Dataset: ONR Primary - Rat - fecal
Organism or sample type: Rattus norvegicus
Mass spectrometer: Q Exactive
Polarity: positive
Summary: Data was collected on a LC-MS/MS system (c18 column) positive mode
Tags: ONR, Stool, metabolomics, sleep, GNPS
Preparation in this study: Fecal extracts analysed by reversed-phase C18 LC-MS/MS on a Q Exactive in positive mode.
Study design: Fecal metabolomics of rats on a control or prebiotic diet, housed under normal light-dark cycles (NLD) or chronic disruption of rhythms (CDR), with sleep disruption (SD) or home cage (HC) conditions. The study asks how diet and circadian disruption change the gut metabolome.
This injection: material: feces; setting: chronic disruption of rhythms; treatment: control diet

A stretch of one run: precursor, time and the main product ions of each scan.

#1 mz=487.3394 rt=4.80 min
|Ion m/z|norm. int.|
|:-:|:-:|
|67.0548|0.03|
|81.0701|0.04|
|83.0501|0.03|
|93.0700|0.03|
|95.0857|0.03|
|107.0856|0.09|
|109.1011|0.05|
|119.0858|0.03|
|121.1014|0.05|
|133.1015|0.03|
|145.1017|0.03|
|149.0958|0.04|
|175.1479|0.03|
|193.1216|0.03|
|300.1699|0.04|
|469.2872|0.04|
|469.3394|0.04|
|487.3387|1.00|

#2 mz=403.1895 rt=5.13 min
|Ion m/z|norm. int.|
|:-:|:-:|
|50.0204|0.06|
|62.0242|0.06|
|77.0038|0.06|
|81.0703|0.09|
|95.0855|0.12|
|107.0855|0.09|
|109.1013|0.13|
|133.1008|0.11|
|146.1335|0.07|
|162.8712|0.07|
|357.1837|0.08|
|367.2647|0.10|
|403.1926|1.00|

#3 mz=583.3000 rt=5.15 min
|Ion m/z|norm. int.|
|:-:|:-:|
|148.0732|0.27|
|180.1024|0.04|
|202.0838|1.00|
|327.1674|0.30|
|327.2038|0.02|

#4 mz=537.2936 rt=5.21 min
|Ion m/z|norm. int.|
|:-:|:-:|
|91.9239|0.03|
|121.1019|0.03|
|148.0734|0.44|
|149.0771|0.04|
|176.1134|0.03|
|180.1021|0.05|
|184.0736|0.05|
|202.0839|1.00|
|245.1151|0.04|
|310.8705|0.03|
|315.1671|0.24|
|317.8453|0.03|
|327.1669|0.20|
|537.2921|0.45|

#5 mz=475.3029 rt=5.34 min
|Ion m/z|norm. int.|
|:-:|:-:|
|81.0702|0.11|
|82.9452|0.09|
|95.0857|0.10|
|96.1257|0.06|
|107.0854|0.14|
|109.1014|0.16|
|119.0854|0.09|
|121.1017|0.07|
|133.1008|0.09|
|135.1168|0.08|
|144.1292|0.08|
|149.0961|0.08|
|157.1028|0.08|
|264.2076|0.08|
|272.9985|0.07|
|342.9616|0.08|
|475.3016|1.00|

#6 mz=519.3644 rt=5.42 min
|Ion m/z|norm. int.|
|:-:|:-:|
|91.9124|0.10|
|107.0854|0.05|
|126.9071|0.04|
|127.0962|0.05|
|127.9952|0.05|
|137.0600|0.05|
|149.0969|0.06|
|169.1821|0.05|
|336.3815|0.05|
|442.4229|0.05|
|519.3694|1.00|

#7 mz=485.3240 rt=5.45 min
|Ion m/z|norm. int.|
|:-:|:-:|
|57.8895|0.03|
|69.0702|0.03|
|75.9940|0.03|
|95.0857|0.05|
|109.0087|0.03|
|109.1011|0.05|
|121.1013|0.04|
|257.7500|0.03|
|310.7993|0.03|
|457.1384|0.04|
|485.3270|1.00|

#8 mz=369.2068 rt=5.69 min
|Ion m/z|norm. int.|
|:-:|:-:|
|81.0702|0.10|
|85.0654|0.05|
|95.0853|0.06|
|99.9220|0.06|
|119.0858|0.08|
|121.1007|0.07|
|147.1165|0.09|
|171.1149|0.07|
|173.1326|0.10|
|187.1499|0.07|
|369.2072|1.00|

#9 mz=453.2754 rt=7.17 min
|Ion m/z|norm. int.|
|:-:|:-:|
|70.8768|0.16|
|110.9470|0.18|
|203.2072|0.18|
|453.2795|1.00|

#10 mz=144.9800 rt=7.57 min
|Ion m/z|norm. int.|
|:-:|:-:|
|62.9295|0.18|
|103.9556|0.13|
|121.9662|1.00|
|144.9822|0.05|

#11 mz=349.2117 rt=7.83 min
|Ion m/z|norm. int.|
|:-:|:-:|
|64.9781|0.06|
|84.9852|0.10|
|90.9769|0.15|
|240.2735|0.11|
|349.2122|1.00|

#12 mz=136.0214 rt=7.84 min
|Ion m/z|norm. int.|
|:-:|:-:|
|57.9889|0.02|
|70.9420|0.05|
|84.0829|0.03|
|93.0702|0.06|
|107.0856|0.06|
|130.0058|0.03|
|136.0215|1.00|

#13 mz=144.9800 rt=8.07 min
|Ion m/z|norm. int.|
|:-:|:-:|
|62.9295|0.19|
|103.9556|0.12|
|121.9662|1.00|
|144.9822|0.06|

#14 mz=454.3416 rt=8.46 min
|Ion m/z|norm. int.|
|:-:|:-:|
|172.0489|0.13|
|183.2071|0.01|
|305.2821|0.11|
|335.2786|0.01|
|454.3419|1.00|

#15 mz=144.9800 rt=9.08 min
|Ion m/z|norm. int.|
|:-:|:-:|
|62.9294|0.18|
|103.9555|0.12|
|121.9661|1.00|
|144.9821|0.06|

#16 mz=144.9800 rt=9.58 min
|Ion m/z|norm. int.|
|:-:|:-:|
|62.9295|0.19|
|103.9556|0.13|
|121.9662|1.00|
|144.9822|0.05|

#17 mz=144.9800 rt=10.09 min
|Ion m/z|norm. int.|
|:-:|:-:|
|62.9295|0.18|
|103.9556|0.13|
|121.9662|1.00|
|144.9822|0.06|

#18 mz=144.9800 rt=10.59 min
|Ion m/z|norm. int.|
|:-:|:-:|
|62.9295|0.19|
|103.9556|0.14|
|121.9662|1.00|
|144.9821|0.06|

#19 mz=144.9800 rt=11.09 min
|Ion m/z|norm. int.|
|:-:|:-:|
|62.9295|0.20|
|103.9556|0.15|
|121.9662|1.00|
|144.9822|0.06|

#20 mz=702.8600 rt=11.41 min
|Ion m/z|norm. int.|
|:-:|:-:|
|90.9766|0.51|
|129.1465|0.05|
|158.9643|0.60|
|226.9519|1.00|
|299.1803|0.05|
|683.1860|0.05|

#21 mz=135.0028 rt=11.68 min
|Ion m/z|norm. int.|
|:-:|:-:|
|64.9278|0.57|
|78.1059|0.43|
|93.0699|0.63|
|94.0655|1.00|
|107.0858|0.86|
|115.1047|0.41|
|135.0031|0.59|

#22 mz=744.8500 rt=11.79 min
|Ion m/z|norm. int.|
|:-:|:-:|
|64.9778|0.58|
|90.9767|0.06|
|158.9641|0.04|
|200.9523|1.00|
|226.9519|0.04|
|336.9274|0.25|
|404.9141|0.05|

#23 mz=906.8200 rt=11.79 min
|Ion m/z|norm. int.|
|:-:|:-:|
|90.9767|0.39|
|158.9642|0.46|
|226.9517|1.00|
|294.9385|0.04|
|362.9272|0.11|
|430.9153|0.07|
|871.9710|0.02|

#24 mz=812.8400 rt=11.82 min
|Ion m/z|norm. int.|
|:-:|:-:|
|64.9778|0.55|
|90.9595|0.04|
|90.9768|0.19|
|148.0826|0.05|
|158.9643|0.07|
|200.9521|1.00|
|336.9287|0.38|
|769.8632|0.05|
